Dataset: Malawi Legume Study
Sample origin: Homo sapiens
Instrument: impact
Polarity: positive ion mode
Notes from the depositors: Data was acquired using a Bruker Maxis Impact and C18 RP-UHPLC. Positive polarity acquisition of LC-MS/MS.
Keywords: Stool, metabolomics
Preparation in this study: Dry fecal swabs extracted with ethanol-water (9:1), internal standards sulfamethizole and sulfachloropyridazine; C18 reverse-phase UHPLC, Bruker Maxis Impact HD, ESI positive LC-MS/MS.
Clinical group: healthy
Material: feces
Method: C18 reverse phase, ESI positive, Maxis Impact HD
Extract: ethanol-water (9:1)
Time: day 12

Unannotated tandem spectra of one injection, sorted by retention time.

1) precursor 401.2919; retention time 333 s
401.2920|1000
399.3173|146
377.0092|62
322.6870|59
399.2676|59
354.3037|54
332.9500|53
99.0702|51
364.9424|49
166.8736|46
229.1978|46
116.9963|41
188.0846|39
291.0513|39
342.0979|39
382.0153|39
272.9796|38
121.0670|36
391.0753|36
386.2404|34
386.3187|34
102.0610|33
168.1057|33
285.1754|33
321.2925|33
359.1767|33
390.8899|33
179.0023|31

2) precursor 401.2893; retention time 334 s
401.2930|1000
399.3149|150
371.0143|95
372.4529|95
264.2836|92
371.1403|92
208.0575|84
215.0209|84
307.2720|84
144.0625|79
347.2331|76
223.0947|74
209.1294|71
271.0519|71
359.8633|68
356.9980|66
377.0091|63
399.1838|63
321.1539|58
304.2583|55
170.0909|53
199.0118|53
310.0884|53
368.3224|53
233.0291|47
143.0045|45
253.9313|45
297.1857|45

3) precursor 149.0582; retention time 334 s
149.0616|1000
105.0319|187
110.0818|96

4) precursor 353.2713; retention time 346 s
353.2695|1000
261.2294|191
81.0720|144
351.1751|137
280.2369|134
184.0756|125
205.1588|119
248.8805|119
134.1022|100
279.2298|100
198.1273|94
147.1156|91
127.0951|88
231.1656|88
77.0048|84
313.1499|84
336.9956|81
82.9458|78
307.0050|78
335.1878|78
127.0684|75
222.0896|75
257.2242|75
293.1773|75
97.0612|72
109.1006|72
125.0795|72
163.1494|72

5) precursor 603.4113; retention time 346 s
603.4107|1000
341.3076|248
268.2215|155
557.2932|148
565.3173|138
179.1471|124
161.9617|114
437.1065|110
141.0023|107
441.0332|103
583.3491|100
187.1503|97
279.0588|97
458.2382|97
506.2166|97
507.2678|90
241.1353|86
437.2043|86
214.1702|83
284.2982|83
335.0677|83
365.1536|83
277.0905|79
554.7099|79
360.0241|76
393.2647|76
157.1232|72
364.0802|72

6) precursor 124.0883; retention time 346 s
124.0879|1000
84.9613|41

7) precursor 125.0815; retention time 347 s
125.0844|1000
102.9689|683
84.9592|345

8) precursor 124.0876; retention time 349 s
124.0871|1000
116.9707|27

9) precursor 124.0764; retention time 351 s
124.0885|1000
123.0909|189
124.0413|65
123.8954|38
124.0205|38
124.0627|25

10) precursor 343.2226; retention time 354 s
343.2227|1000
163.0755|264
341.2538|102
325.2495|98
327.2016|88
341.1944|74
105.0335|71
109.0488|71
285.1873|71
340.8425|69
164.0749|67
263.0491|62
173.1061|60
275.0839|55
123.1193|50
141.0713|45
326.2717|45
269.1417|43
341.1495|43
134.0186|40
256.1506|38

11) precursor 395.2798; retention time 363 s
395.2781|1000
377.3145|90
335.1474|63
307.2680|59
337.0968|53
351.8723|53
312.9240|51
377.2723|51
328.1639|49
171.0167|47
235.2431|47
266.0262|47
278.8828|45
321.2907|43
365.3005|41
271.1755|39
325.2357|39
294.9843|37
345.2534|37
124.9647|35
296.0989|35
135.0007|33
154.9428|31
310.3752|31
376.2911|31

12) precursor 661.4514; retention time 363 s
337.1060|1000
661.4520|206
338.1101|194
337.0383|30

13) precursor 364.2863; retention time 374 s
364.2844|1000
362.1868|100
335.2028|80
323.0965|68
160.9362|64
226.9532|64
334.2270|59
337.7192|59
244.1104|57
173.9916|55
268.0373|55
302.1564|55
99.9869|50
106.0514|48
255.1334|48
327.1792|48
340.8697|46
158.9668|41
221.1147|41
80.9476|39
165.0842|39
337.1724|39

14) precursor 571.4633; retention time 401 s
313.2810|1000
371.2232|500
133.0890|404
372.2197|308
89.0589|298
177.1098|250
553.4428|212
568.3651|173
174.1255|168
569.2996|168
492.2594|163
243.0048|154
439.1633|154
210.0595|149
282.1345|144
284.2911|144
549.3401|144
229.0635|135
353.2818|130
394.2508|130
192.1233|120
179.1188|115
197.9698|115
258.0992|115
313.2309|115
335.1663|115
373.2267|115
425.2133|115

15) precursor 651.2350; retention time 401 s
337.1102|1000
338.1061|212
508.5129|160
510.4995|112
90.9771|98
214.8581|93
226.2032|90
489.1808|90
374.9546|88
513.9198|81
252.0048|62
280.2964|62
364.0558|62
591.0449|62
97.1032|60
404.3221|60
418.2393|60
282.0017|57
337.0632|57
128.9502|50
524.2708|50
265.0061|48
509.4702|48
337.0340|45
449.2029|45
83.0853|43
295.1129|43
320.1857|43

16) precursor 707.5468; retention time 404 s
377.2690|1000
353.2688|621
378.2701|211
354.2719|109
184.0735|102
379.2737|55
355.2732|34

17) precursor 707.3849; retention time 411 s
337.1072|1000
184.0756|295
338.1089|248
393.2591|171
705.6021|64
394.2737|53
338.0646|33

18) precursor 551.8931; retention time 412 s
117.0912|1000
108.9270|775
487.9113|714
550.3730|714
543.3895|694
139.0983|653
302.1789|653
199.9886|612
373.2742|612
291.2000|592
303.2112|571
367.1978|571
516.3041|571
358.0416|531
313.2840|510
349.0063|510
378.7923|510
157.1050|490
240.0068|490
337.1018|490
116.9875|469
443.2407|449
81.0306|428
287.1369|428
367.2667|428
99.0426|408
126.0255|408
549.9199|408

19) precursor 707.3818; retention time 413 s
337.1069|1000
184.0750|217
338.1117|141
393.2645|104
339.1187|30
704.5751|30

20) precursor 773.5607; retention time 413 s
393.2636|1000
403.2860|703
377.8325|122
392.4431|119
394.2795|116
403.2456|89
708.7623|89
401.2339|86
456.2248|86
87.0450|83
463.2136|83
117.0570|80
404.3014|80
659.3218|80
230.0958|77
345.2121|77
107.0846|74
324.1686|71
770.6114|71
353.2271|68
508.4088|68
584.7430|68
269.1414|65
394.2387|65
446.0452|65
399.1347|62
402.9604|62
403.1976|62

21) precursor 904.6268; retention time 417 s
904.6264|1000
87.0448|708
337.1422|317
570.2870|317
285.1296|233
99.0811|225
894.5751|225
587.5758|217
702.6985|208
203.1225|200
490.7775|200
897.9132|200
166.9610|192
361.1483|192
846.6094|192
313.0171|183
589.8680|183
742.4893|183
317.1532|175
451.3333|175
117.0786|167
271.1081|167
410.8327|167
806.5461|167
863.5665|167
376.9980|158
588.5587|158
760.3282|158

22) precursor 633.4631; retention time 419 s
633.4648|1000
494.5051|159
337.1034|132
211.0521|129
379.2861|119
416.2737|113
597.1990|106
167.0251|103
258.1083|103
266.2982|96
197.0872|93
354.3589|93
570.0701|93
248.9946|89
373.2133|89
408.1456|89
601.3499|86
631.4937|86
631.4077|83
248.9666|79
567.2934|79
233.9686|76
617.6180|76
135.0056|73
117.0902|70
268.8887|70
445.1553|70
507.3710|70

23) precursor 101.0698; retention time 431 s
101.0704|1000
100.1113|196
100.0749|168
101.1119|141
100.0496|76

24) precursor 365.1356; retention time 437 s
226.9437|1000
90.9730|969
84.0819|848
191.1199|788
334.7762|758
238.9745|697
191.0094|667
347.3201|636
148.0141|576

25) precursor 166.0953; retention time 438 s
166.0993|1000
124.0882|787
148.0881|193
125.0778|154
123.0468|136
81.0436|62
84.9556|62
110.0615|54

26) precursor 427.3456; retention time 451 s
427.3470|1000
305.2871|313
80.0597|139
425.2912|132
425.2485|129
328.2261|122
147.0117|109
179.0763|109
288.1381|106
131.0677|96
81.0702|92
311.1167|92
310.8430|89
177.1697|79
424.7549|79
85.0220|76
107.0860|69
206.2094|69
295.1618|69
425.3500|69
191.1819|63
288.2469|63
127.0257|59
151.1480|59
165.1564|56

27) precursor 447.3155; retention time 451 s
447.3115|1000
445.3008|178
445.2396|130
427.2531|121
201.1347|113
189.1002|104
355.7503|104
401.2239|90
330.8098|88
348.2542|88
389.1840|88
151.1044|85
400.2536|85
117.0842|73
296.3694|73
178.9805|71
346.7949|71
87.0468|68
126.0275|68
171.0869|68
253.0063|68
257.0638|68
264.9738|68
247.0244|65
168.0384|62
314.1539|62
148.0088|59
305.0021|59

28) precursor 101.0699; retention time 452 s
101.0715|1000
98.0082|120
84.0816|58

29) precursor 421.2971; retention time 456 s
421.2974|1000
361.2712|116
419.2846|88
184.8913|77
419.3658|74
89.0611|70
109.1036|67
83.0842|65
180.9868|65
289.1873|65
419.2416|65
166.0703|63
416.4991|63
137.1055|60
110.0724|56
111.0783|56
273.1397|56
226.9495|53
181.1028|51
269.1392|49
97.0685|44
195.0621|44
211.1505|44
325.0193|44
352.1541|44
419.1436|42
213.8711|40
294.9562|40

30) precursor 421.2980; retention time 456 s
421.2983|1000
121.1009|124
239.1580|121
95.0901|117
419.2426|114
226.9545|110
87.0426|90
419.3690|90
403.4019|79
235.0756|76
99.0761|72
193.0555|69
151.0461|65
346.9041|65
349.1796|62
278.8219|59
365.1634|59
409.1364|59
288.8918|55
393.8511|55

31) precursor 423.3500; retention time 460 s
423.3521|1000
421.2823|97
385.2361|80
147.0975|74
195.1301|74
251.1250|74
128.0487|68
311.1445|68
378.8850|68
81.0737|65
153.1306|62
363.1019|62
191.1828|60
196.0157|60
349.1834|60
397.2357|60
98.9857|57
252.8795|57
354.2492|57
327.1544|54
377.2226|54
153.0908|51
362.9253|51
367.1908|48
375.7834|48
380.7635|48
404.3139|45

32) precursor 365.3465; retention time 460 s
109.1024|1000
184.8898|592
130.0652|552
247.1372|487
260.9625|461
164.1191|421
111.1083|342
177.0984|342
167.1763|329
262.0912|329
237.2359|250
169.0400|224
243.1048|224
184.8653|211
191.0197|211

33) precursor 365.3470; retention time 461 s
149.0269|1000
101.0583|641
189.0122|641
345.9948|528
81.0707|490
147.1176|472
168.0364|472
189.0338|472
123.0988|453
303.0683|434
320.8712|434
326.2928|321
340.9024|321
305.1714|302

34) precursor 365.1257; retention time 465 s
149.0252|1000
108.0447|512
226.9515|512
200.0326|412
237.1230|300
184.0728|275
262.8657|250
107.0861|237
149.1355|225
216.9232|225
319.8889|225
269.9050|212

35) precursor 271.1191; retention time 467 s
230.1440|1000
88.0720|573
241.0230|412
254.0935|353
213.0909|294
231.1417|294
148.0890|279
172.0899|235

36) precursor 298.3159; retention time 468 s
256.2695|1000
234.1525|943
193.1081|800
280.0973|800
257.2460|743
258.2816|743
253.2171|714
123.0875|685
160.9712|685
229.1435|685
258.2509|571
219.1082|543
242.1050|486

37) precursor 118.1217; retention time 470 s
118.1239|1000
103.9570|163

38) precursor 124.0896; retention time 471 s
124.0888|1000
83.0604|8
84.0445|8

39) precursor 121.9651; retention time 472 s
122.0974|1000
122.0768|201
121.0300|157
121.0780|157
121.9601|107

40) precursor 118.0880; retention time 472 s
118.0881|1000
104.9405|52

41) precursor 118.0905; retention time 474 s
118.0874|1000
112.9629|53

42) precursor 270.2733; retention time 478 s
221.0556|1000
230.1398|740
151.9195|540
189.0792|500
85.1041|480
232.1298|460
186.1286|440
252.0263|440
130.0641|420
203.0648|420
173.0885|400
190.1098|340

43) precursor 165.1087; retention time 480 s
124.0889|1000
148.0895|162
125.0917|95
122.9553|65
148.1146|57
149.0663|55
119.9747|50

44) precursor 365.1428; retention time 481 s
365.1432|1000
363.1838|56
276.2298|38
243.1033|37
80.0242|36
149.0208|36
257.1198|34
191.0150|32
297.1366|32
204.0065|31
252.8662|31
275.1645|31
307.1496|31
354.6785|31
196.0566|27
169.0482|26
226.9587|26
280.9163|26
336.1067|26
235.0448|24
279.1140|24
80.9498|22
216.1071|20
347.1616|20

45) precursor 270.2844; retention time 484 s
270.2828|1000
230.1447|76
193.1319|73
113.0751|46
148.0870|45
216.9331|41
252.2665|41
189.1060|40
228.1306|38
195.0121|33
229.9582|31
124.0915|30
135.0078|30
129.0825|26
231.1294|26

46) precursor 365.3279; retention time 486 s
231.1550|1000
90.9821|881
183.0677|834
167.0440|691
304.0440|667
363.1411|643
110.8510|619
215.1835|619
151.1182|595
168.0448|595
227.1764|595
334.3226|595
82.0272|572
157.9905|548
200.9551|548
320.1559|500
262.0841|476
243.1056|452
296.1759|452
184.0824|429
184.8972|429
233.0565|405
201.1571|381
298.9666|381

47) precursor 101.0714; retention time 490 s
101.0731|1000
98.0081|55
85.9396|30

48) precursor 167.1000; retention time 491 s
124.0889|1000
125.0793|114
126.0850|84
149.0761|68
149.0908|68
152.0114|59
110.0605|53
150.0652|51
124.0660|34

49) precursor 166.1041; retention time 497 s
124.0884|1000
148.0877|69
107.0591|63
83.0592|37
125.0640|37
108.0051|34
120.0834|31
125.0909|31

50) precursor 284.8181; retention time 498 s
216.9286|1000
283.1489|547
266.2618|520
238.2382|453
80.9473|440
283.2346|440
81.0714|400
168.1482|400
168.0439|373
82.9437|360
123.0673|307
113.0640|293
140.0683|293
256.8992|293
279.9037|280
197.0796|267
233.8870|267
215.0859|240
270.7603|240
209.1915|213
240.1574|213
242.1311|213

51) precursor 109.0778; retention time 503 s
109.0772|1000
87.0046|76
